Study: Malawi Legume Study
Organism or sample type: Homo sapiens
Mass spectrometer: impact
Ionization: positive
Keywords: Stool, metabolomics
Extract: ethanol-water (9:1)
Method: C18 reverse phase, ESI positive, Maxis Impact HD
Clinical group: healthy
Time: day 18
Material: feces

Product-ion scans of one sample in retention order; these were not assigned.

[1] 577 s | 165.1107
| M/Z | rel_int [%] |
| ----- | ----- |
| 83.0625 | 9 |
| 108.0810 | 12 |
| 121.0786 | 12 |
| 122.0749 | 10 |
| 123.0896 | 8 |
| 124.0562 | 10 |
| 124.0871 | 88 |
| 125.0782 | 19 |
| 126.0919 | 10 |
| 148.0875 | 19 |
| 148.1145 | 16 |
| 165.1143 | 100 |

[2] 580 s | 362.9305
| M/Z | rel_int [%] |
| ----- | ----- |
| 87.9778 | 5 |
| 90.9775 | 80 |
| 99.0430 | 9 |
| 104.9938 | 6 |
| 148.0050 | 8 |
| 158.9640 | 43 |
| 161.0145 | 7 |
| 162.9607 | 6 |
| 168.1041 | 7 |
| 191.0094 | 5 |
| 209.0737 | 5 |
| 212.8099 | 7 |
| 225.0262 | 5 |
| 226.9010 | 6 |
| 226.9510 | 100 |
| 227.9344 | 7 |
| 235.0888 | 6 |
| 247.1319 | 6 |
| 252.1269 | 4 |
| 278.9866 | 4 |
| 295.1319 | 4 |
| 306.0275 | 6 |
| 316.9532 | 7 |
| 347.0481 | 5 |
| 361.1089 | 13 |
| 361.1810 | 5 |
| 361.2534 | 7 |

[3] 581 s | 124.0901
| M/Z | rel_int [%] |
| ----- | ----- |
| 77.1126 | 1 |
| 83.9448 | 1 |
| 107.0630 | 1 |
| 114.9848 | 1 |
| 124.0876 | 100 |

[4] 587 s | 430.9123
| M/Z | rel_int [%] |
| ----- | ----- |
| 80.9474 | 3 |
| 90.9770 | 40 |
| 149.0980 | 4 |
| 158.9662 | 38 |
| 180.8694 | 4 |
| 184.8942 | 3 |
| 208.8544 | 4 |
| 216.9491 | 7 |
| 226.9524 | 100 |
| 235.0812 | 3 |
| 236.9915 | 3 |
| 243.0498 | 5 |
| 252.8764 | 5 |
| 254.0449 | 5 |
| 285.9675 | 5 |
| 296.3397 | 8 |
| 305.9862 | 4 |
| 335.0963 | 4 |
| 338.3525 | 5 |
| 349.1102 | 5 |
| 358.2097 | 6 |
| 361.0408 | 5 |
| 361.1792 | 6 |
| 362.8169 | 4 |
| 364.9850 | 4 |
| 366.9832 | 9 |
| 372.9644 | 8 |
| 386.9719 | 7 |
| 387.3170 | 3 |
| 428.3055 | 8 |
| 429.1855 | 4 |
| 429.2822 | 25 |
| 429.3246 | 14 |

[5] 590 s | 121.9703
| M/Z | rel_int [%] |
| ----- | ----- |
| 81.0461 | 100 |
| 92.0564 | 97 |
| 98.9522 | 76 |

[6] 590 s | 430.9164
| M/Z | rel_int [%] |
| ----- | ----- |
| 90.9764 | 25 |
| 108.9916 | 4 |
| 135.0062 | 4 |
| 141.1625 | 5 |
| 156.9743 | 5 |
| 157.0006 | 3 |
| 158.9630 | 24 |
| 165.0816 | 6 |
| 169.0725 | 4 |
| 171.0043 | 3 |
| 171.0270 | 3 |
| 179.0751 | 4 |
| 190.0224 | 4 |
| 207.0638 | 4 |
| 225.0134 | 4 |
| 226.9524 | 100 |
| 229.0755 | 3 |
| 229.9544 | 3 |
| 236.1357 | 3 |
| 264.9331 | 3 |
| 273.9877 | 3 |
| 294.9367 | 7 |
| 296.9826 | 3 |
| 297.1332 | 4 |
| 306.0923 | 5 |
| 311.1581 | 3 |
| 318.8776 | 4 |
| 318.9504 | 4 |
| 362.0045 | 4 |
| 362.9306 | 7 |
| 377.3097 | 3 |
| 413.0031 | 3 |
| 428.3201 | 8 |
| 429.2495 | 10 |
| 429.3219 | 15 |
| 429.3857 | 4 |

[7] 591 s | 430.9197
| M/Z | rel_int [%] |
| ----- | ----- |
| 87.0542 | 4 |
| 90.9782 | 43 |
| 140.0551 | 6 |
| 148.9819 | 4 |
| 158.9640 | 25 |
| 161.0226 | 6 |
| 162.9654 | 5 |
| 165.0999 | 5 |
| 169.0362 | 15 |
| 190.9004 | 4 |
| 202.9812 | 5 |
| 213.0370 | 4 |
| 226.9507 | 100 |
| 228.9558 | 3 |
| 239.0960 | 9 |
| 252.8864 | 7 |
| 269.1534 | 5 |
| 289.2112 | 5 |
| 294.9311 | 4 |
| 295.9048 | 4 |
| 360.9886 | 4 |
| 372.3069 | 6 |
| 373.1679 | 6 |
| 375.2205 | 5 |
| 383.1783 | 6 |
| 387.1306 | 7 |
| 407.9647 | 5 |
| 428.3097 | 17 |
| 428.3821 | 5 |
| 429.2803 | 22 |
| 429.3203 | 29 |
| 429.3987 | 5 |

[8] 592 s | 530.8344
| M/Z | rel_int [%] |
| ----- | ----- |
| 90.9773 | 19 |
| 107.9654 | 4 |
| 132.9913 | 5 |
| 140.0724 | 3 |
| 158.9626 | 4 |
| 177.1634 | 4 |
| 191.9017 | 3 |
| 195.9727 | 7 |
| 226.9203 | 6 |
| 226.9512 | 100 |
| 227.0129 | 5 |
| 253.0386 | 3 |
| 265.9081 | 3 |
| 273.1120 | 5 |
| 291.1724 | 4 |
| 295.8724 | 3 |
| 295.9018 | 5 |
| 297.1400 | 3 |
| 300.9507 | 3 |
| 304.2536 | 3 |
| 315.0172 | 3 |
| 326.8547 | 3 |
| 349.9347 | 5 |
| 362.9094 | 5 |
| 364.9786 | 4 |
| 395.0221 | 3 |
| 395.2198 | 5 |
| 411.1126 | 3 |
| 420.7864 | 3 |
| 455.2904 | 7 |
| 462.0258 | 3 |
| 464.9524 | 4 |
| 469.8051 | 3 |
| 473.3681 | 4 |
| 476.1841 | 3 |
| 485.0903 | 3 |

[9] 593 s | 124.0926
| M/Z | rel_int [%] |
| ----- | ----- |
| 82.0660 | 31 |
| 83.0605 | 100 |
| 115.0560 | 27 |

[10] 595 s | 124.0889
| M/Z | rel_int [%] |
| ----- | ----- |
| 83.0301 | 1 |
| 83.0568 | 1 |
| 95.1003 | 1 |
| 100.9501 | 1 |
| 107.0602 | 2 |
| 108.0817 | 1 |
| 124.0872 | 100 |

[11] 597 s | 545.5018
| M/Z | rel_int [%] |
| ----- | ----- |
| 80.9481 | 10 |
| 117.0913 | 10 |
| 132.9870 | 10 |
| 140.9773 | 10 |
| 169.9935 | 10 |
| 172.9819 | 10 |
| 202.0546 | 12 |
| 207.0610 | 14 |
| 216.9236 | 10 |
| 217.0189 | 10 |
| 226.9539 | 20 |
| 243.9384 | 21 |
| 263.9562 | 9 |
| 277.0814 | 10 |
| 298.3470 | 33 |
| 309.9731 | 13 |
| 317.8779 | 10 |
| 318.8734 | 9 |
| 331.9478 | 10 |
| 379.1378 | 9 |
| 387.8248 | 9 |
| 399.2012 | 12 |
| 409.0250 | 11 |
| 417.1203 | 10 |
| 419.2461 | 10 |
| 432.8649 | 10 |
| 455.2577 | 10 |
| 461.0199 | 15 |
| 481.2376 | 10 |
| 481.9735 | 16 |
| 497.1738 | 9 |
| 499.9995 | 10 |
| 542.5426 | 9 |
| 543.3847 | 20 |
| 543.5173 | 14 |
| 545.5015 | 100 |

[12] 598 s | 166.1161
| M/Z | rel_int [%] |
| ----- | ----- |
| 81.0465 | 6 |
| 83.0561 | 4 |
| 84.0847 | 5 |
| 108.0575 | 3 |
| 123.0809 | 9 |
| 124.0872 | 100 |
| 125.0698 | 16 |
| 125.9730 | 4 |
| 149.0721 | 4 |
| 150.0583 | 4 |

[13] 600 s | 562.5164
| M/Z | rel_int [%] |
| ----- | ----- |
| 87.0414 | 11 |
| 90.9769 | 26 |
| 124.0842 | 16 |
| 147.0929 | 9 |
| 158.9633 | 41 |
| 190.0208 | 9 |
| 190.9673 | 14 |
| 194.9888 | 10 |
| 195.9707 | 10 |
| 217.1170 | 14 |
| 219.1293 | 9 |
| 226.9538 | 41 |
| 233.0304 | 10 |
| 282.2935 | 20 |
| 297.0502 | 10 |
| 310.3166 | 12 |
| 326.8861 | 23 |
| 368.9934 | 10 |
| 373.0888 | 15 |
| 425.1389 | 10 |
| 436.9752 | 10 |
| 446.0406 | 21 |
| 473.2849 | 9 |
| 485.2098 | 9 |
| 493.2258 | 15 |
| 515.2612 | 10 |
| 515.3228 | 15 |
| 518.7637 | 9 |
| 531.5684 | 11 |
| 535.9279 | 13 |
| 559.2664 | 16 |
| 559.3709 | 60 |
| 559.4273 | 9 |
| 559.5182 | 100 |
| 559.8567 | 28 |
| 560.5222 | 81 |

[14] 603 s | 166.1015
| M/Z | rel_int [%] |
| ----- | ----- |
| 83.0551 | 3 |
| 124.0574 | 4 |
| 124.0881 | 51 |
| 125.0629 | 4 |
| 125.0870 | 4 |
| 126.0873 | 3 |
| 139.9815 | 4 |
| 148.0871 | 13 |
| 149.0960 | 3 |
| 166.0976 | 100 |

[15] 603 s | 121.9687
| M/Z | rel_int [%] |
| ----- | ----- |
| 83.0585 | 6 |
| 95.0892 | 7 |
| 121.9659 | 100 |

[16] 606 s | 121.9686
| M/Z | rel_int [%] |
| ----- | ----- |
| 121.9139 | 11 |
| 121.9650 | 100 |
| 122.0981 | 43 |

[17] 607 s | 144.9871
| M/Z | rel_int [%] |
| ----- | ----- |
| 121.9671 | 100 |
| 122.9735 | 4 |
| 123.9654 | 3 |
| 131.9622 | 10 |

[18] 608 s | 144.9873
| M/Z | rel_int [%] |
| ----- | ----- |
| 121.9667 | 100 |
| 123.9648 | 4 |
| 131.9604 | 10 |

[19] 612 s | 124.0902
| M/Z | rel_int [%] |
| ----- | ----- |
| 83.0621 | 2 |
| 84.0569 | 1 |
| 124.0873 | 100 |

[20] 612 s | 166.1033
| M/Z | rel_int [%] |
| ----- | ----- |
| 105.9510 | 6 |
| 107.0600 | 11 |
| 108.0788 | 6 |
| 121.9742 | 8 |
| 124.0859 | 100 |
| 125.0634 | 7 |
| 125.0864 | 15 |
| 126.0935 | 8 |
| 148.0723 | 8 |
| 148.0900 | 14 |

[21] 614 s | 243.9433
| M/Z | rel_int [%] |
| ----- | ----- |
| 83.0872 | 12 |
| 87.9749 | 7 |
| 102.0466 | 8 |
| 107.9687 | 9 |
| 133.9599 | 6 |
| 161.9858 | 10 |
| 177.0534 | 7 |
| 189.1447 | 5 |
| 199.0854 | 6 |
| 205.1297 | 6 |
| 234.8984 | 6 |
| 242.2200 | 9 |
| 242.2826 | 100 |

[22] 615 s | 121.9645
| M/Z | rel_int [%] |
| ----- | ----- |
| 80.9385 | 4 |
| 121.9664 | 100 |

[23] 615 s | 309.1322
| M/Z | rel_int [%] |
| ----- | ----- |
| 90.9798 | 12 |
| 107.9657 | 5 |
| 172.9796 | 8 |
| 175.0322 | 7 |
| 184.8830 | 5 |
| 213.9704 | 5 |
| 240.9667 | 5 |
| 253.1350 | 5 |
| 260.0582 | 5 |
| 307.1218 | 9 |
| 307.1534 | 6 |
| 309.1314 | 100 |

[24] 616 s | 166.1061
| M/Z | rel_int [%] |
| ----- | ----- |
| 83.0629 | 13 |
| 104.9685 | 5 |
| 107.0589 | 5 |
| 109.0026 | 4 |
| 123.0943 | 4 |
| 124.0872 | 100 |
| 125.0678 | 15 |
| 126.0662 | 4 |
| 148.0887 | 11 |

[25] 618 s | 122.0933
| M/Z | rel_int [%] |
| ----- | ----- |
| 82.0651 | 15 |
| 119.0877 | 14 |
| 122.0963 | 100 |

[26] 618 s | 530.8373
| M/Z | rel_int [%] |
| ----- | ----- |
| 90.9758 | 8 |
| 101.0704 | 4 |
| 155.9653 | 5 |
| 158.9616 | 13 |
| 170.9613 | 3 |
| 175.0338 | 4 |
| 195.9727 | 4 |
| 197.0850 | 5 |
| 202.9011 | 4 |
| 211.9941 | 4 |
| 226.9515 | 100 |
| 235.9610 | 3 |
| 252.8749 | 3 |
| 256.2962 | 3 |
| 294.9482 | 7 |
| 300.9506 | 3 |
| 322.1749 | 3 |
| 326.9973 | 7 |
| 333.1526 | 3 |
| 335.2180 | 5 |
| 348.3166 | 4 |
| 361.9131 | 5 |
| 362.9261 | 6 |
| 368.9561 | 7 |
| 386.9611 | 3 |
| 393.0072 | 4 |
| 400.9994 | 3 |
| 408.9667 | 3 |
| 428.1947 | 3 |
| 436.9299 | 5 |
| 460.9948 | 4 |
| 475.2757 | 3 |
| 513.3656 | 4 |
| 528.3036 | 4 |

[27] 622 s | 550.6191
| M/Z | rel_int [%] |
| ----- | ----- |
| 90.9764 | 8 |
| 108.9945 | 10 |
| 171.0989 | 7 |
| 205.0530 | 9 |
| 226.9494 | 18 |
| 255.1251 | 7 |
| 266.2636 | 6 |
| 295.9090 | 12 |
| 296.3120 | 12 |
| 298.3493 | 100 |
| 299.3198 | 8 |
| 299.3420 | 7 |
| 299.3634 | 10 |
| 300.8416 | 6 |
| 310.3099 | 11 |
| 336.9883 | 9 |
| 344.8715 | 9 |
| 345.2412 | 11 |
| 369.0813 | 7 |
| 394.9447 | 8 |
| 395.1772 | 6 |
| 402.3390 | 8 |
| 430.9614 | 7 |
| 431.3073 | 10 |
| 480.9733 | 10 |
| 485.3668 | 8 |
| 490.4376 | 8 |
| 501.9737 | 8 |
| 530.8220 | 8 |
| 546.2042 | 8 |
| 547.3599 | 12 |
| 547.4012 | 16 |
| 548.5106 | 10 |
| 548.5476 | 10 |
| 548.6189 | 10 |
| 548.9344 | 8 |

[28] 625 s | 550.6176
| M/Z | rel_int [%] |
| ----- | ----- |
| 82.9396 | 6 |
| 152.0181 | 9 |
| 175.9602 | 7 |
| 177.0871 | 8 |
| 213.0163 | 7 |
| 216.9192 | 8 |
| 232.0762 | 7 |
| 253.0978 | 7 |
| 254.7923 | 8 |
| 263.9554 | 11 |
| 264.2788 | 8 |
| 282.2740 | 11 |
| 282.9153 | 7 |
| 283.1474 | 9 |
| 297.3376 | 9 |
| 298.3466 | 100 |
| 299.3572 | 28 |
| 365.1625 | 7 |
| 418.9738 | 8 |
| 420.0124 | 10 |
| 433.8794 | 7 |
| 466.9772 | 7 |
| 480.0093 | 7 |
| 480.9972 | 7 |
| 481.2564 | 7 |
| 482.9904 | 20 |
| 504.9648 | 9 |
| 508.5597 | 12 |
| 510.9737 | 6 |
| 513.3609 | 10 |
| 519.3244 | 7 |
| 545.4607 | 7 |
| 547.2905 | 7 |
| 547.5007 | 10 |

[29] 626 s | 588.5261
| M/Z | rel_int [%] |
| ----- | ----- |
| 90.9781 | 67 |
| 118.1219 | 39 |
| 118.9717 | 51 |
| 148.9881 | 55 |
| 158.9632 | 100 |
| 176.9997 | 39 |
| 213.9787 | 41 |
| 216.9050 | 43 |
| 216.9268 | 39 |
| 219.0030 | 51 |
| 221.1144 | 45 |
| 221.9507 | 65 |
| 225.1020 | 43 |
| 226.9520 | 37 |
| 233.1753 | 51 |
| 234.9996 | 53 |
| 254.9828 | 39 |
| 284.9982 | 47 |
| 316.9807 | 53 |
| 370.1993 | 47 |
| 386.0189 | 43 |
| 386.9712 | 63 |
| 419.2080 | 43 |
| 443.0488 | 49 |
| 448.9919 | 51 |
| 508.4446 | 49 |
| 517.2444 | 41 |
| 523.0148 | 41 |
| 532.9773 | 39 |
| 541.9794 | 43 |
| 545.0101 | 65 |
| 548.9697 | 41 |
| 553.1656 | 61 |
| 585.5201 | 39 |
| 585.5649 | 47 |
| 586.9210 | 49 |

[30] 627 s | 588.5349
| M/Z | rel_int [%] |
| ----- | ----- |
| 90.9769 | 100 |
| 128.9531 | 42 |
| 147.0163 | 54 |
| 147.9996 | 62 |
| 158.9467 | 60 |
| 173.9908 | 60 |
| 179.0545 | 42 |
| 191.0141 | 44 |
| 223.0943 | 52 |
| 226.9533 | 78 |
| 229.0056 | 44 |
| 235.9620 | 64 |
| 255.9330 | 44 |
| 257.1115 | 44 |
| 278.2856 | 56 |
| 287.9938 | 48 |
| 293.9125 | 44 |
| 314.1626 | 42 |
| 315.9682 | 52 |
| 337.1024 | 48 |
| 352.8055 | 44 |
| 352.9049 | 92 |
| 391.0722 | 44 |
| 392.9574 | 44 |
| 415.2193 | 48 |
| 418.8972 | 40 |
| 422.9662 | 52 |
| 452.9969 | 64 |
| 460.7063 | 42 |
| 496.9495 | 44 |
| 523.3329 | 54 |
| 545.2053 | 56 |
| 569.3885 | 42 |
| 585.4059 | 44 |
| 585.4337 | 50 |
| 586.4175 | 64 |

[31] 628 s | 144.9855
| M/Z | rel_int [%] |
| ----- | ----- |
| 121.9664 | 100 |
| 122.9695 | 3 |
| 123.9636 | 7 |
| 131.9605 | 14 |
| 144.9827 | 37 |

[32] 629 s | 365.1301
| M/Z | rel_int [%] |
| ----- | ----- |
| 82.9464 | 7 |
| 90.9760 | 98 |
| 92.9799 | 7 |
| 158.9635 | 82 |
| 162.9997 | 5 |
| 164.0044 | 6 |
| 170.0306 | 5 |
| 195.1006 | 5 |
| 226.9520 | 100 |
| 233.0239 | 6 |
| 238.1045 | 7 |
| 252.8731 | 5 |
| 265.0775 | 6 |
| 270.1107 | 4 |
| 277.1356 | 8 |
| 322.9524 | 6 |
| 365.1333 | 97 |
